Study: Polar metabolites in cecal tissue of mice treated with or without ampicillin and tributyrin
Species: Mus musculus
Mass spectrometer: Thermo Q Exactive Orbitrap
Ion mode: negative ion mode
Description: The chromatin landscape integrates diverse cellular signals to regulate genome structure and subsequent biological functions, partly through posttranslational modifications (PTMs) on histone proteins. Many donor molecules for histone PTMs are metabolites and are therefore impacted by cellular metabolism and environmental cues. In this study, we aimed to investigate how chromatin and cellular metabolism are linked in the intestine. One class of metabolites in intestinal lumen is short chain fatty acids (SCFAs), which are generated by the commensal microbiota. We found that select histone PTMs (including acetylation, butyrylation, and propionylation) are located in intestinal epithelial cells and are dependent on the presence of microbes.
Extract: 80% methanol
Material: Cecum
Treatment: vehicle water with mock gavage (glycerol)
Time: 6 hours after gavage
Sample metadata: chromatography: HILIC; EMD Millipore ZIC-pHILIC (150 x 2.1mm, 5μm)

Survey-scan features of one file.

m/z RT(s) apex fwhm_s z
136.052 870 5.6e4 8 -
116.929 870 5.4e4 23 -
122.036 870 4.7e4 8 -
134.036 870 4.4e4 8 -
148.052 870 4.4e4 8 -
130.984 870 4.3e4 29 -
199.034 870 4.0e4 12 -
125.900 870 3.9e4 25 -
120.057 870 3.8e4 12 -
65.014 870 3.6e4 8 -
150.067 870 3.6e4 25 -
91.030 870 3.5e4 10 -
175.061 870 3.5e4 21 -
236.005 870 3.1e4 14 -
159.979 870 2.9e4 25 -
82.030 870 2.8e4 10 -
73.000 872 7.8e4 12 -
198.008 872 7.3e4 23 -
78.959 872 6.4e4 10 -
159.066 872 6.2e4 19 -
166.054 872 5.5e4 56 -
160.976 872 3.4e4 56 -
118.966 872 3.3e4 56 -
164.984 872 2.8e4 25 -
466.124 872 1.3e5 18 1
115.040 874 1.0e5 204 -
61.008 874 3.1e4 23 -
809.100 874 3.2e4 12 1
60.009 876 1.1e5 106 -
108.042 876 5.6e4 10 -
730.091 876 7.4e4 15 1
787.117 876 7.2e4 13 1
746.064 876 3.6e4 15 1
562.036 876 3.1e4 15 1
105.019 878 7.4e4 37 -
282.036 878 6.5e4 15 -
299.025 878 6.2e4 15 -
556.165 878 2.7e5 15 1
451.087 878 1.0e5 13 1
686.101 878 3.1e4 12 1
72.009 880 3.2e4 27 -
91.029 880 2.9e4 71 -
467.061 880 4.6e4 11 1
462.093 880 4.5e4 15 1
107.036 882 1.5e5 13 -
240.045 882 9.0e4 17 -
132.057 882 6.4e4 13 -
235.022 882 6.2e4 13 -
187.061 882 3.4e4 23 -
471.071 882 1.6e5 17 1
569.098 882 7.4e4 15 1
798.151 882 3.9e4 13 1
545.153 882 3.9e4 13 1
688.100 882 3.2e4 17 1
66.010 884 3.8e4 9 -
389.145 884 3.0e4 15 -
60.977 884 2.7e4 13 -
538.083 884 2.1e5 13 1
542.114 884 7.7e4 11 -
599.068 884 6.6e4 17 1
536.068 884 6.4e4 11 1
550.100 884 6.1e4 11 1
445.981 884 5.1e4 13 1
556.094 884 3.9e4 13 1
837.198 884 3.6e4 13 1
546.069 884 3.4e4 13 1
173.046 885 4.6e4 60 -
196.029 885 4.4e4 15 -
766.109 886 2.5e5 17 1
583.094 886 1.6e5 17 -
688.173 886 1.3e5 15 1
521.152 886 7.8e4 13 -
521.080 886 5.8e4 13 -
701.106 886 3.2e4 13 1
390.081 887 8.9e4 11 -
90.010 887 4.6e4 13 -
382.550 887 4.5e4 15 -
285.022 887 3.1e4 13 -
130.087 887 3.1e4 60 -
715.102 888 1.5e5 15 1
731.075 888 6.8e4 13 1
753.086 888 5.4e4 11 1
450.030 888 3.3e4 19 -
387.114 889 5.1e4 31 -
241.012 889 5.1e4 15 -
530.074 890 6.0e4 12 1
543.134 890 4.7e4 13 1
633.124 890 3.7e4 13 1
444.034 890 3.1e4 19 -
367.052 891 1.1e5 17 1
190.036 891 6.3e4 46 -
189.004 891 6.0e4 17 -
379.069 891 5.4e4 17 -
341.109 891 3.4e4 29 -
242.076 891 3.1e4 13 -
250.093 891 2.9e4 19 -
521.133 892 9.0e4 14 -
142.999 893 1.2e5 21 -
219.015 893 1.1e5 23 1
358.047 893 1.0e5 14 -
278.998 893 7.6e4 15 -
375.038 893 5.9e4 15 -
385.062 893 5.0e4 15 1
414.043 893 3.4e4 21 -
371.083 893 2.9e4 17 -
544.071 894 4.9e4 10 -
112.988 895 8.0e4 17 -
351.057 895 8.0e4 14 -
102.020 895 4.5e4 48 -
675.123 895 1.1e5 12 1
691.097 895 4.8e4 10 1
481.101 895 3.5e4 14 1
201.021 897 8.4e4 15 -
202.072 897 3.8e4 23 -
635.144 897 1.2e5 10 1
651.117 897 4.9e4 10 1
490.095 897 4.8e4 12 1
529.121 897 4.4e4 23 -
328.059 899 8.1e4 12 -
272.089 899 5.1e4 17 -
217.083 899 4.8e4 14 -
288.066 899 3.2e4 21 -
344.033 899 3.1e4 14 -
613.161 899 1.1e5 10 1
593.145 899 4.0e4 15 1
836.208 899 3.0e4 10 -
307.115 901 5.1e4 14 -
108.042 901 3.3e4 6 -
796.228 901 7.4e4 10 1
455.085 901 5.4e4 17 1
818.210 901 2.9e4 12 1
489.143 903 7.8e4 14 1
511.125 903 6.4e4 12 1
694.192 903 3.8e4 10 1
527.099 903 3.2e4 12 1
191.056 905 6.5e4 15 -
170.021 905 3.2e4 15 -
274.104 905 3.1e4 17 -
855.276 905 3.0e4 10 1
662.186 905 2.9e4 10 1
109.041 907 1.8e5 8 -
244.059 907 3.3e4 17 -
594.197 907 1.1e5 10 1
777.263 907 3.6e4 10 1
107.036 909 1.9e5 12 -
122.985 909 7.6e4 15 -
92.026 909 5.0e4 13 -
68.014 909 4.1e4 14 -
91.030 909 3.2e4 12 -
182.059 909 3.2e4 15 -
134.036 909 3.2e4 15 -
82.030 909 3.1e4 21 -
534.161 909 4.3e4 10 1
695.245 911 7.8e4 13 1
469.127 911 6.3e4 17 1
218.067 912 2.0e5 13 -
125.900 912 3.1e4 8 -
842.298 913 5.1e4 11 1
864.280 913 3.7e4 13 1
145.014 914 3.0e5 40 -
329.112 914 9.9e4 17 -
145.988 914 9.8e4 17 -
166.018 914 9.3e4 17 -
152.002 914 5.4e4 15 -
154.028 914 4.3e4 15 -
162.049 914 3.6e4 19 -
158.082 914 3.1e4 71 -
137.024 914 2.9e4 48 -
659.232 915 1.0e5 13 1
681.215 915 6.1e4 17 1
441.099 915 5.1e4 10 1
147.043 916 2.8e5 15 -
334.126 916 1.0e5 13 -
231.062 916 8.2e4 11 -
74.025 916 5.7e4 31 -
236.023 916 4.9e4 13 -
177.041 916 3.8e4 17 -
157.051 916 3.5e4 71 -
232.083 916 3.0e4 13 -
697.188 917 3.6e4 17 -
498.148 917 3.6e4 17 1
476.165 917 2.9e4 13 1
146.103 918 1.1e5 13 -
59.014 918 1.0e5 15 -
145.051 918 1.0e5 17 -
144.067 918 5.3e4 21 -
86.025 918 4.5e4 27 -
145.817 918 3.8e4 10 -
61.008 918 3.6e4 15 -
304.115 918 3.2e4 17 -
603.264 919 5.2e4 15 1
498.135 919 3.6e4 17 1
536.105 919 2.9e4 19 1
60.009 920 1.4e5 52 -
170.046 920 1.2e5 15 -
331.055 920 1.1e5 15 -
107.036 920 1.0e5 10 -
88.988 920 6.2e4 83 -
149.053 920 3.7e4 13 -
334.095 920 2.8e4 8 -
261.073 922 6.6e4 15 -
100.041 922 3.4e4 27 -
99.045 922 3.3e4 19 -
183.971 922 3.2e4 13 -
179.997 922 3.0e4 21 -
520.131 922 4.0e4 17 1
103.999 924 2.4e5 166 -
90.028 924 1.1e5 89 -
105.019 924 8.5e4 33 -
243.062 924 8.2e4 15 -
425.111 924 6.8e4 17 -
376.101 924 6.4e4 13 -
170.997 924 6.2e4 27 -
185.007 924 5.3e4 29 -
337.063 924 4.9e4 8 -
144.007 924 3.7e4 25 -
149.995 924 3.3e4 19 -
353.037 924 3.2e4 15 -
272.054 924 3.1e4 12 -
125.024 924 2.9e4 153 -
367.105 926 2.9e5 12 1
214.033 926 9.5e4 25 -
366.109 926 8.2e4 12 -
168.028 926 7.6e4 17 -
283.030 926 7.5e4 19 -
204.051 926 5.7e4 15 -
205.053 926 4.6e4 17 -
214.021 926 3.3e4 15 -
140.986 926 3.0e4 21 -
156.067 926 3.0e4 87 -
555.155 926 1.5e5 13 1
554.159 926 8.4e4 12 -
471.080 926 4.4e4 13 1
650.216 926 4.2e4 12 1
468.130 926 3.2e4 17 -
521.099 926 3.1e4 13 1
301.065 928 1.2e5 10 -
267.072 928 1.1e5 15 -
215.033 928 5.8e4 12 -
251.989 928 3.2e4 17 -
181.014 928 3.1e4 12 -
378.072 928 2.8e4 17 -
127.040 928 2.8e4 10 -
605.175 928 4.0e4 12 1
160.062 930 2.5e5 13 -
308.099 930 5.9e4 29 -
317.039 930 4.0e4 8 -
68.014 930 3.4e4 10 -
189.040 930 3.0e4 21 -
200.056 932 2.7e5 14 1
226.065 932 1.4e5 19 -
379.069 932 9.2e4 21 -
397.079 932 5.1e4 21 -
182.046 932 4.4e4 14 -
217.013 932 3.2e4 48 -
125.900 932 2.9e4 19 -
549.168 932 1.2e5 17 1
133.027 934 1.5e5 15 -
200.005 934 4.3e4 19 -
112.999 934 2.8e4 99 -
636.200 934 8.8e4 14 1
557.081 934 6.2e4 23 1
503.162 934 5.5e4 17 1
71.014 935 3.0e5 27 -
111.009 935 2.9e5 81 -
303.024 935 1.4e5 14 -
240.051 935 1.1e5 14 -
59.014 935 9.5e4 8 -
154.012 935 4.7e4 19 -
92.048 935 4.4e4 14 -
72.009 935 3.2e4 14 -
323.146 935 3.2e4 23 -
442.070 936 4.3e4 12 1
458.045 936 3.1e4 12 -
283.105 937 8.6e4 14 -
131.981 937 6.4e4 15 -
142.051 937 4.7e4 89 -
382.101 937 4.7e4 14 -
218.031 937 4.3e4 31 -
60.977 937 3.9e4 91 -
287.038 937 3.4e4 10 -
303.033 937 3.3e4 14 -
226.039 937 3.2e4 12 -
375.275 937 3.0e4 15 -
620.138 938 3.0e5 12 1
487.100 938 2.7e5 15 1
642.121 938 9.4e4 12 1
658.095 938 4.2e4 14 1
614.125 938 3.1e4 17 -
273.038 939 2.2e5 14 1
130.051 939 1.8e5 19 1
73.001 939 1.3e5 31 -
200.018 939 9.2e4 19 -
176.056 939 7.2e4 14 -
235.004 939 4.5e4 122 -
127.999 939 4.0e4 42 -
222.000 939 3.7e4 19 -
162.041 939 3.4e4 31 -
309.032 939 3.3e4 12 -
151.013 939 2.9e4 14 -
116.072 939 2.8e4 89 -
107.036 941 1.4e5 8 -
300.049 941 7.6e4 25 -
294.993 941 3.8e4 56 -
61.009 941 3.7e4 8 -
121.052 941 3.2e4 29 -
237.973 941 3.1e4 19 -
603.239 942 6.1e4 14 1
99.009 943 2.5e5 41 1
304.044 943 1.8e5 14 1
83.014 943 1.4e5 35 -
165.040 943 1.2e5 71 -
326.026 943 7.3e4 12 -
251.023 943 6.0e4 21 -
193.024 943 3.2e4 27 -
659.116 944 5.9e4 12 1
130.999 945 3.3e4 33 -
452.135 946 5.3e4 14 1
445.052 946 4.6e4 10 1
192.023 947 1.5e5 43 -
365.002 947 4.4e4 12 -
248.984 947 4.0e4 21 -
274.104 947 3.6e4 16 -
472.063 947 4.4e4 14 1
478.091 947 4.1e4 14 1
448.996 947 3.0e4 14 1
574.973 947 2.8e4 10 -
238.994 949 1.3e5 16 -
197.003 949 5.9e4 16 -
401.057 949 4.3e4 14 -
371.019 949 4.1e4 14 -
409.043 949 3.7e4 16 -
203.067 949 3.4e4 18 -
401.026 949 3.3e4 14 -
247.039 949 2.9e4 21 -
135.945 949 2.8e4 39 -
455.085 949 1.3e5 19 1
537.017 949 6.3e4 10 1
454.089 949 3.1e4 19 -
552.992 949 3.1e4 12 -
381.044 951 2.7e5 14 1
131.035 951 1.1e5 18 -
270.932 951 5.1e4 18 -
212.963 951 3.6e4 16 -
130.087 951 3.0e4 56 -
752.062 951 4.6e4 14 1
211.001 953 3.2e4 18 -
96.009 953 2.8e4 110 -
470.038 953 7.8e4 14 1
517.025 953 5.6e4 12 1
596.021 953 2.9e4 19 1
299.027 955 7.3e4 21 -
291.083 955 4.4e4 18 -
80.975 955 3.8e4 74 -
553.049 955 8.1e4 14 1
620.019 955 7.3e4 12 1
598.037 955 7.2e4 14 1
580.048 955 5.9e4 14 1
555.010 955 3.9e4 12 1
635.993 955 3.8e4 12 1
73.001 957 7.7e4 6 -
159.030 957 5.3e4 18 -
202.997 957 5.3e4 41 -
156.030 957 4.8e4 16 -
647.065 957 2.5e5 12 1
533.067 957 1.6e5 14 -
622.061 957 1.2e5 12 1
640.071 957 4.4e4 14 1
300.019 959 3.9e4 18 -
61.008 959 3.2e4 6 -
448.004 959 2.1e5 14 1
750.059 959 1.4e5 12 1
463.978 959 1.0e5 14 1
582.075 959 5.1e4 12 1
772.041 959 4.8e4 10 1
875.034 959 3.6e4 12 -
515.993 959 3.3e4 12 -
531.967 959 3.0e4 14 -
258.038 961 2.9e5 14 -
107.036 961 1.7e5 8 -
166.015 961 8.3e4 16 -
228.071 961 4.4e4 93 -
136.052 961 3.8e4 39 -
91.030 961 2.9e4 8 -
853.053 961 1.2e5 12 1
493.997 961 4.7e4 16 -
361.018 963 6.6e4 14 -
341.004 963 5.5e4 14 -
186.041 963 5.3e4 23 -
379.028 963 3.2e4 14 -
493.027 963 2.1e5 12 1
534.065 963 7.4e4 12 1
504.000 963 7.3e4 15 1
548.060 963 5.0e4 12 1
168.991 965 2.4e5 15 -
124.007 965 1.4e5 21 -
232.010 965 1.1e5 15 -
59.014 965 9.7e4 12 -
266.089 965 3.6e4 37 -
637.059 965 1.9e5 13 1
